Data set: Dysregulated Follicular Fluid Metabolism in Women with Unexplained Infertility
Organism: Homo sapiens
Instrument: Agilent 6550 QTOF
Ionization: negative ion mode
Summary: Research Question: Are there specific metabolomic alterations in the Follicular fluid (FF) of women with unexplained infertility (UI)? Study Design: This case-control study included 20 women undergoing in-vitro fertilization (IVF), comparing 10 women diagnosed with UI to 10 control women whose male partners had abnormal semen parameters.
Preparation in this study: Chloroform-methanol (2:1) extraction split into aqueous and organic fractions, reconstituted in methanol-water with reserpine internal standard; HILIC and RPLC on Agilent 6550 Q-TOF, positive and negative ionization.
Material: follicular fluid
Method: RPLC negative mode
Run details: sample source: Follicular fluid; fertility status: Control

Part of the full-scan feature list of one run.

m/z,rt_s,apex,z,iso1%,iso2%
314.9859,598,1.7e3,-,-,-
701.0018,598,1.7e3,-,-,-
428.9901,598,1.7e3,-,-,-
414.9946,598,1.6e3,-,-,-
388.9887,598,1.6e3,-,-,-
456.9947,598,1.6e3,-,-,-
807.0072,598,1.6e3,-,-,-
669.0068,598,1.6e3,-,-,-
435.2058,598,1.6e3,-,-,-
811.0045,598,1.6e3,-,-,-
557.0005,598,1.6e3,-,-,-
376.9919,598,1.6e3,-,-,-
755.0016,598,1.6e3,-,-,-
236.9873,598,1.6e3,-,-,-
817.0082,598,1.6e3,-,-,-
382.9938,598,1.5e3,-,-,-
741.0070,598,1.5e3,-,-,-
683.0014,598,1.5e3,-,-,-
679.0028,598,1.5e3,-,-,-
771.0065,598,1.5e3,-,-,-
783.0104,598,1.5e3,-,-,-
603.0000,598,1.5e3,-,-,-
809.0088,598,1.5e3,-,-,-
775.0052,598,1.5e3,-,-,-
823.0061,598,1.5e3,-,-,-
344.9911,598,1.5e3,-,-,-
677.0050,598,1.5e3,-,-,-
747.0047,598,1.5e3,-,-,-
647.0036,598,1.5e3,-,-,-
767.0070,598,1.4e3,-,-,-
753.0019,598,1.4e3,-,-,-
795.0099,598,1.4e3,-,-,-
731.0034,598,1.4e3,-,-,-
693.0082,598,1.4e3,-,-,-
777.0057,598,1.4e3,-,-,-
370.9906,598,1.4e3,-,-,-
839.0089,598,1.4e3,-,-,-
527.3413,602,2.7e3,-,-,-
264.9876,602,2.3e3,-,-,-
322.9905,602,2.2e3,-,-,-
228.9893,602,2.2e3,-,-,-
282.9843,602,2.1e3,-,-,-
454.9956,602,2.1e3,-,-,-
360.9875,602,2.1e3,-,-,-
340.9879,602,2.1e3,-,-,-
216.9887,602,2.1e3,-,-,-
378.9897,602,2.0e3,-,-,-
342.9852,602,2.0e3,-,-,-
593.0002,602,2.0e3,-,-,-
398.9926,602,2.0e3,-,-,-
386.9907,602,2.0e3,-,-,-
316.9873,602,2.0e3,-,-,-
607.0035,602,1.9e3,-,-,-
542.9971,602,1.9e3,-,-,-
336.9886,602,1.9e3,-,-,-
396.9898,602,1.9e3,-,-,-
620.9987,602,1.9e3,-,-,-
230.9879,602,1.8e3,-,-,-
430.9933,602,1.8e3,-,-,-
376.9871,602,1.8e3,-,-,-
420.9966,602,1.8e3,-,-,-
500.9967,602,1.8e3,-,-,-
384.9916,602,1.8e3,-,-,-
540.9979,602,1.8e3,-,-,-
300.9915,602,1.8e3,-,-,-
825.0106,602,1.8e3,-,-,-
286.9899,602,1.7e3,-,-,-
490.9899,602,1.7e3,-,-,-
392.9847,602,1.7e3,-,-,-
328.9879,602,1.7e3,-,-,-
837.0088,602,1.7e3,-,-,-
272.9911,602,1.7e3,-,-,-
424.9920,602,1.7e3,-,-,-
406.9915,602,1.7e3,-,-,-
655.0006,602,1.7e3,-,-,-
588.9838,602,1.6e3,-,-,-
532.9987,602,1.6e3,-,-,-
877.0142,602,1.6e3,-,-,-
653.0077,602,1.6e3,-,-,-
797.0100,602,1.6e3,-,-,-
318.9878,602,1.6e3,-,-,-
344.9870,602,1.6e3,-,-,-
847.0100,602,1.6e3,-,-,-
743.0101,602,1.6e3,-,-,-
320.9889,602,1.6e3,-,-,-
891.0142,602,1.6e3,-,-,-
835.0080,602,1.6e3,-,-,-
787.0053,602,1.5e3,-,-,-
841.0105,602,1.5e3,-,-,-
717.0033,602,1.5e3,-,-,-
805.0102,602,1.5e3,-,-,-
851.0074,602,1.5e3,-,-,-
476.9990,602,1.5e3,-,-,-
292.9857,602,1.5e3,-,-,-
881.0127,602,1.5e3,-,-,-
867.0088,602,1.4e3,-,-,-
294.9840,602,1.4e3,-,-,-
414.9874,602,1.4e3,-,-,-
849.0047,602,1.4e3,-,-,-
296.9919,602,1.4e3,-,-,-
903.0138,602,1.4e3,-,-,-
140.9932,602,1.4e3,-,-,-
757.0046,602,1.4e3,-,-,-
666.9976,602,1.4e3,-,-,-
723.0028,602,1.4e3,-,-,-
785.0093,602,1.4e3,-,-,-
692.9970,602,1.3e3,-,-,-
899.0111,602,1.3e3,-,-,-
438.9789,605,2.0e3,-,-,-
330.9854,605,2.0e3,-,-,-
368.9910,605,1.9e3,-,-,-
514.9958,605,1.9e3,-,-,-
480.9900,605,1.9e3,-,-,-
412.9928,605,1.8e3,-,-,-
374.9907,605,1.8e3,-,-,-
715.0108,605,1.7e3,-,-,-
871.0129,605,1.7e3,-,-,-
536.9916,605,1.7e3,-,-,-
338.9915,605,1.7e3,-,-,-
853.0100,605,1.6e3,-,-,-
402.9896,605,1.6e3,-,-,-
506.9973,605,1.6e3,-,-,-
534.9909,605,1.6e3,-,-,-
857.0071,605,1.6e3,-,-,-
252.9881,605,1.6e3,-,-,-
738.9986,605,1.6e3,-,-,-
815.0053,605,1.5e3,-,-,-
671.0029,605,1.5e3,-,-,-
879.0151,605,1.5e3,-,-,-
933.0152,605,1.5e3,-,-,-
843.0078,605,1.5e3,-,-,-
781.0067,605,1.5e3,-,-,-
863.0104,605,1.5e3,-,-,-
907.0158,605,1.5e3,-,-,-
214.9896,605,1.5e3,-,-,-
751.0057,605,1.5e3,-,-,-
827.0096,605,1.4e3,-,-,-
921.0150,605,1.3e3,-,-,-
581.4257,611,2.8e3,-,-,-
529.3357,611,2.3e3,-,-,-
542.8375,611,2.2e3,-,-,-
544.8358,611,2.1e3,-,-,-
929.0129,611,1.7e3,-,-,-
901.0085,611,1.7e3,-,-,-
410.9885,611,1.6e3,-,-,-
635.0009,611,1.6e3,-,-,-
630.9898,611,1.5e3,-,-,-
873.0026,611,1.4e3,-,-,-
499.3634,614,2.5e3,-,-,-
653.4304,614,2.5e3,-,-,-
975.0113,614,1.5e3,-,-,-
977.0112,614,1.3e3,-,-,-
540.9932,618,1.3e3,-,-,-
585.4150,624,2.2e3,-,-,-
674.9992,624,1.3e3,-,-,-
615.0071,624,1.1e3,-,-,-
625.4937,629,1.4e3,-,-,-
286.9873,629,1.3e3,-,-,-
302.9814,629,1.2e3,-,-,-
600.9931,629,1.1e3,-,-,-
278.9823,629,1.0e3,-,-,-
823.0068,629,9.3e2,-,-,-
624.4064,634,2.5e3,1,60,-
681.4592,634,2.2e3,-,-,-
366.9849,634,1.4e3,-,-,-
680.9977,634,1.4e3,-,-,-
396.9853,634,1.4e3,-,-,-
730.9913,634,1.2e3,-,-,-
698.9989,634,1.2e3,-,-,-
336.9861,634,1.0e3,-,-,-
735.0050,634,1.0e3,-,-,-
821.0068,634,9.4e2,-,-,-
619.4583,638,2.4e3,-,-,-
538.9586,638,1.8e3,-,-,-
588.9533,638,1.6e3,-,-,-
576.9941,638,1.5e3,-,-,-
292.9819,638,1.5e3,-,-,-
438.9842,638,1.4e3,-,-,-
824.5090,638,1.4e3,-,-,-
436.9873,638,1.4e3,-,-,-
240.9903,638,1.4e3,-,-,-
506.9903,638,1.3e3,-,-,-
258.9900,638,1.2e3,-,-,-
711.0012,638,1.2e3,-,-,-
482.9910,638,1.2e3,-,-,-
309.1666,638,1.1e3,-,-,-
178.9910,638,1.0e3,-,-,-
297.1478,638,9.6e2,-,-,-
505.3249,643,2.8e3,-,-,-
638.9487,643,1.6e3,-,-,-
304.9878,643,1.6e3,-,-,-
216.9864,643,1.6e3,-,-,-
560.9921,643,1.3e3,-,-,-
300.9862,643,1.2e3,-,-,-
154.9899,643,1.0e3,-,-,-
832.5119,648,1.7e3,-,-,-
493.3296,657,2.2e3,-,-,-
695.4777,657,2.0e3,1,56,-
808.5113,661,2.6e3,-,-,-
881.5081,661,2.4e3,1,63,-
